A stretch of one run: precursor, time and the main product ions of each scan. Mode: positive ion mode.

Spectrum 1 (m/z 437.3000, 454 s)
<peaks>
83.0846, 23
115.1109, 16
135.1205, 17
164.1551, 14
224.9401, 14
233.0734, 16
270.1281, 20
316.8394, 16
435.3040, 22
437.2967, 100
</peaks>

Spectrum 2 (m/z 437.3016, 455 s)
<peaks>
185.1413, 11
249.2016, 10
265.2530, 8
323.3894, 11
329.8904, 8
351.1670, 7
418.1629, 9
434.7689, 11
435.2901, 21
437.2970, 100
</peaks>

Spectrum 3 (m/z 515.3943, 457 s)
<peaks>
227.1864, 9
251.1907, 6
294.1736, 7
320.9425, 9
344.7499, 7
480.3860, 6
497.1859, 6
512.3597, 9
513.3655, 12
515.3914, 100
</peaks>

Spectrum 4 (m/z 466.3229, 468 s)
<peaks>
81.0327, 3
115.1111, 3
214.1379, 3
309.7251, 4
311.2952, 3
327.1992, 3
407.3257, 5
408.3313, 3
463.8149, 8
466.3190, 100
</peaks>

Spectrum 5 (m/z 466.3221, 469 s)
<peaks>
115.1154, 8
153.0787, 6
312.3047, 5
372.6660, 10
407.3202, 11
432.8199, 6
434.7918, 7
446.8004, 7
463.3199, 6
466.3167, 100
</peaks>

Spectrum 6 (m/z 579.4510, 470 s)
<peaks>
133.0881, 4
311.2936, 100
312.2933, 14
579.4454, 17
</peaks>

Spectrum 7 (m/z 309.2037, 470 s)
<peaks>
154.0553, 22
176.0709, 53
192.1797, 11
207.2065, 11
219.0539, 25
263.0811, 41
264.0821, 19
307.1061, 19
307.2525, 10
309.1997, 100
</peaks>

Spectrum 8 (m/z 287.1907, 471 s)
<peaks>
132.0447, 15
141.0535, 14
154.0566, 100
195.8778, 14
207.0575, 10
219.0508, 16
222.9030, 12
237.0675, 26
263.0860, 18
274.1695, 13
</peaks>

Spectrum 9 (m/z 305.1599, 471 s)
<peaks>
239.1218, 3
280.9204, 4
283.1686, 4
288.1581, 3
305.1573, 100
</peaks>

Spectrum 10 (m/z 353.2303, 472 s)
<peaks>
176.0287, 7
187.0354, 8
198.0735, 7
220.0997, 17
266.1688, 11
328.3948, 8
331.3220, 7
332.3069, 8
339.8831, 8
353.2279, 100
</peaks>

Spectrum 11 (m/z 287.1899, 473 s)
<peaks>
153.0518, 34
154.0563, 100
189.0467, 28
190.0464, 27
237.0581, 23
240.9152, 39
263.0819, 25
265.0965, 36
270.8982, 31
285.2943, 29
</peaks>

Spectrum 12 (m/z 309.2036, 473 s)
<peaks>
145.0516, 11
154.0680, 11
167.0612, 7
176.0678, 44
205.1096, 8
219.0511, 9
253.2323, 6
263.0889, 16
307.1099, 16
309.2010, 100
</peaks>

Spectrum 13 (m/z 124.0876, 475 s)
<peaks>
81.1628, 2
124.0869, 100
</peaks>

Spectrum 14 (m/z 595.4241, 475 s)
<peaks>
178.0971, 7
179.1107, 7
311.2960, 19
312.3050, 6
315.1824, 8
429.3694, 6
579.4542, 22
580.4667, 8
581.8262, 8
595.4184, 100
</peaks>

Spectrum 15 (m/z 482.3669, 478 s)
<peaks>
81.0328, 38
115.1111, 60
117.0917, 100
173.1510, 51
174.1544, 13
175.1330, 37
231.1963, 22
233.1737, 21
289.2436, 17
429.2740, 15
</peaks>

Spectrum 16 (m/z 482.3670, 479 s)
<peaks>
81.0316, 80
115.1114, 37
117.0897, 93
173.1540, 100
175.1343, 65
231.1968, 37
233.1737, 19
239.1442, 20
347.2849, 26
407.3050, 23
</peaks>

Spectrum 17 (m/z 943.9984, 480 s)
<peaks>
173.1543, 20
191.1591, 6
231.1939, 21
232.2040, 7
289.2316, 5
344.8214, 8
628.8184, 6
856.6286, 5
882.9961, 7
943.9932, 100
</peaks>

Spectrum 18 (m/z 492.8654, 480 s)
<peaks>
99.0797, 47
115.0937, 41
117.0926, 100
173.1515, 87
233.1926, 32
301.2208, 32
411.3452, 64
416.8488, 34
418.8679, 42
490.3513, 48
</peaks>

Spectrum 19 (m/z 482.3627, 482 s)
<peaks>
101.0599, 25
117.0859, 36
173.1456, 23
311.2173, 22
354.9744, 25
360.8547, 27
429.3031, 25
480.1758, 32
480.3179, 57
482.3580, 100
</peaks>

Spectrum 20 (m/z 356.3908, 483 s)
<peaks>
240.9262, 5
308.9046, 20
330.2887, 5
338.8807, 15
339.2207, 12
354.2994, 9
356.3879, 100
</peaks>

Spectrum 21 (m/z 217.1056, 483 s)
<peaks>
176.9725, 10
217.1037, 100
</peaks>

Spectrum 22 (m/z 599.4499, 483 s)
<peaks>
167.1410, 17
214.0083, 16
407.1905, 17
476.2939, 28
536.7977, 16
536.9896, 22
570.3638, 20
590.9918, 29
597.4331, 62
599.4419, 100
</peaks>

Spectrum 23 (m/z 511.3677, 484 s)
<peaks>
173.1575, 3
214.1530, 12
258.1242, 3
289.2413, 6
308.2458, 5
360.8443, 4
364.8227, 3
429.3386, 5
509.3445, 9
511.3623, 100
</peaks>

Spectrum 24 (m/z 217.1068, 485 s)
<peaks>
137.0965, 10
174.9684, 11
176.0921, 13
217.1046, 100
</peaks>

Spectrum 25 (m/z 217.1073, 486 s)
<peaks>
176.3476, 5
200.9262, 15
217.1040, 100
</peaks>

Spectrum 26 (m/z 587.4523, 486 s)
<peaks>
127.0745, 79
268.2679, 82
301.1628, 98
312.2547, 76
387.2473, 94
420.8503, 73
494.7288, 84
511.8140, 100
513.7455, 93
557.3747, 74
</peaks>

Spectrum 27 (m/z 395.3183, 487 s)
<peaks>
312.8746, 73
338.7770, 50
354.9822, 44
393.2119, 100
393.2893, 38
</peaks>

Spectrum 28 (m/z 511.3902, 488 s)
<peaks>
81.0304, 23
115.1126, 67
117.0898, 23
173.1534, 100
175.1329, 70
214.1516, 30
231.1972, 26
233.1727, 28
289.2357, 27
429.2778, 30
</peaks>

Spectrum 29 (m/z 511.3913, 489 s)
<peaks>
81.0322, 44
115.1144, 83
117.0922, 69
173.1545, 100
174.1555, 20
175.1329, 58
214.1543, 26
231.1988, 48
233.1735, 22
511.3930, 28
</peaks>

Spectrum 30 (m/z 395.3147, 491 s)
<peaks>
127.9208, 2
199.0034, 5
209.1335, 7
257.2335, 7
321.8966, 5
350.2397, 6
393.2133, 13
393.2927, 7
395.3099, 100
</peaks>

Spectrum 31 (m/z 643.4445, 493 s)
<peaks>
611.4069, 7
641.4102, 4
641.4602, 100
643.4377, 59
</peaks>

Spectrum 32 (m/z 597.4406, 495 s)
<peaks>
80.9475, 3
157.1259, 2
252.1763, 3
308.2881, 2
321.1190, 2
381.3616, 2
460.3195, 3
460.7707, 3
550.9138, 2
597.4332, 100
</peaks>

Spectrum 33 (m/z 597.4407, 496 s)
<peaks>
189.1098, 5
369.1575, 4
430.2234, 4
460.7767, 4
547.3307, 4
552.7749, 4
567.3992, 4
568.7631, 4
574.1993, 4
597.4359, 100
</peaks>

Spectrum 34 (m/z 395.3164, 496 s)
<peaks>
96.1252, 7
157.0857, 23
295.1866, 15
353.2756, 23
371.7993, 13
379.3119, 18
388.3007, 5
393.2111, 100
393.3226, 13
</peaks>

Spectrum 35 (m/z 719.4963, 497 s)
<peaks>
145.1280, 9
309.2815, 14
645.4510, 32
646.4552, 11
647.4649, 13
687.4696, 100
688.4668, 42
717.4605, 10
717.5154, 60
719.4943, 83
</peaks>

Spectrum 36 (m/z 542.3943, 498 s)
<peaks>
81.0316, 26
115.1121, 70
117.0910, 62
173.1532, 100
174.1579, 18
185.1343, 17
231.1952, 19
233.1743, 24
427.3038, 18
487.3152, 23
</peaks>

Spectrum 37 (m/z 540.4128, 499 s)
<peaks>
81.0320, 51
115.1120, 100
117.0920, 44
173.1528, 88
175.1343, 35
231.1977, 29
233.1756, 19
369.2609, 19
371.2419, 22
429.2824, 18
</peaks>

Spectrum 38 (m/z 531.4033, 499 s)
<peaks>
115.1086, 69
117.0924, 64
118.0942, 26
173.1532, 24
175.1314, 100
234.1648, 23
318.8517, 27
328.2603, 24
359.2416, 30
451.8192, 23
</peaks>

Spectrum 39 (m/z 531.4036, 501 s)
<peaks>
115.1126, 54
117.0917, 100
137.1030, 16
145.0737, 16
152.0530, 14
173.1540, 36
173.1739, 21
175.1321, 25
233.1798, 24
501.8531, 16
</peaks>

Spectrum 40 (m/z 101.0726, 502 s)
<peaks>
101.0718, 100
</peaks>

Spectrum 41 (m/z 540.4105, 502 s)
<peaks>
81.0330, 25
115.1120, 92
117.0920, 49
173.1553, 100
175.1320, 28
231.1914, 17
233.1750, 25
307.2470, 16
347.2809, 15
429.2896, 19
</peaks>

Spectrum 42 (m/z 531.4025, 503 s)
<peaks>
101.0948, 43
117.0896, 100
173.1571, 93
233.1804, 45
350.2611, 41
386.2911, 49
455.3633, 43
486.0525, 38
528.4037, 43
529.3657, 85
</peaks>

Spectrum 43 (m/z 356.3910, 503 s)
<peaks>
190.9019, 23
200.9222, 20
218.0911, 18
240.9152, 20
241.9243, 27
308.9092, 21
309.9221, 16
310.9057, 20
338.8671, 18
356.3880, 100
</peaks>

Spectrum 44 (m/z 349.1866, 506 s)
<peaks>
284.8088, 11
314.7833, 12
325.8516, 7
347.2863, 8
347.6645, 4
349.1819, 100
</peaks>

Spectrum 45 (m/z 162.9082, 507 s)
<peaks>
162.1001, 100
162.9037, 48
163.0918, 25
163.1168, 36
</peaks>

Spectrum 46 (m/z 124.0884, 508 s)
<peaks>
83.0580, 4
124.0867, 100
</peaks>

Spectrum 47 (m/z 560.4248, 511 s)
<peaks>
115.1134, 40
117.0921, 31
118.0936, 12
173.1510, 20
175.1342, 32
197.0892, 7
233.1773, 11
498.7935, 7
557.4420, 100
558.4384, 34
</peaks>

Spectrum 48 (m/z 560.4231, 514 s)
<peaks>
115.1111, 100
173.1543, 95
233.1723, 73
240.9203, 82
273.1835, 78
322.8715, 56
382.8580, 67
421.8462, 56
557.4407, 80
558.3530, 84
</peaks>

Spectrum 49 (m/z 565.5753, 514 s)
<peaks>
117.0911, 28
231.2005, 23
281.2947, 48
282.2800, 61
291.2157, 27
299.3042, 26
300.3228, 21
310.3098, 62
349.2767, 23
565.5686, 100
</peaks>

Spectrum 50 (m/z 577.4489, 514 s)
<peaks>
115.1127, 100
117.0905, 46
118.0945, 35
173.1506, 94
214.1521, 42
231.1954, 59
261.1597, 31
330.2393, 54
499.3942, 92
561.4131, 31
</peaks>

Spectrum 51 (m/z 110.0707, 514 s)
<peaks>
99.5099, 7
110.0719, 100
</peaks>

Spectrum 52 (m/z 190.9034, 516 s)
<peaks>
129.9955, 100
149.9189, 33
</peaks>

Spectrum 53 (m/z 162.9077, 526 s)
<peaks>
117.9572, 43
122.1022, 50
124.1056, 46
162.9044, 100
</peaks>

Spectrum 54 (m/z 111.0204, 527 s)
<peaks>
110.0704, 100
111.0527, 37
111.0668, 39
111.0882, 35
</peaks>

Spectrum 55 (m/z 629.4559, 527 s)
<peaks>
81.0309, 31
115.1128, 99
117.0908, 29
159.1375, 34
173.1542, 100
175.1345, 56
214.1533, 35
231.1962, 69
233.1755, 44
427.3031, 37
</peaks>

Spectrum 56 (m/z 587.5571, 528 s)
<peaks>
139.0724, 6
276.8354, 5
309.2936, 5
426.8498, 5
434.9951, 6
454.3217, 5
522.7556, 5
523.7320, 6
573.4127, 8
587.5505, 100
</peaks>

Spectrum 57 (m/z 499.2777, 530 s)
<peaks>
161.1159, 12
162.9073, 17
173.9881, 14
226.9574, 13
284.8122, 10
322.8698, 19
329.2594, 15
364.8568, 14
480.9614, 10
499.2755, 100
</peaks>

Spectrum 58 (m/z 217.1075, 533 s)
<peaks>
80.9475, 4
90.9752, 3
134.0741, 4
137.1140, 3
159.0642, 2
185.9373, 2
199.1209, 1
200.1250, 2
200.9238, 11
217.1047, 100
</peaks>

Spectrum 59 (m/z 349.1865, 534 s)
<peaks>
204.9068, 12
242.1780, 3
347.2883, 10
349.1841, 100
</peaks>

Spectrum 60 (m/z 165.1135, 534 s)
<peaks>
124.0862, 100
</peaks>

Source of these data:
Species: Homo sapiens
Mass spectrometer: maXis
This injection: extract: ethanol-water 1:1; method: C18 reverse phase, ESI positive, maXis; clinical group: healthy; material: facial skin swab
Data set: Shiseido skin samples
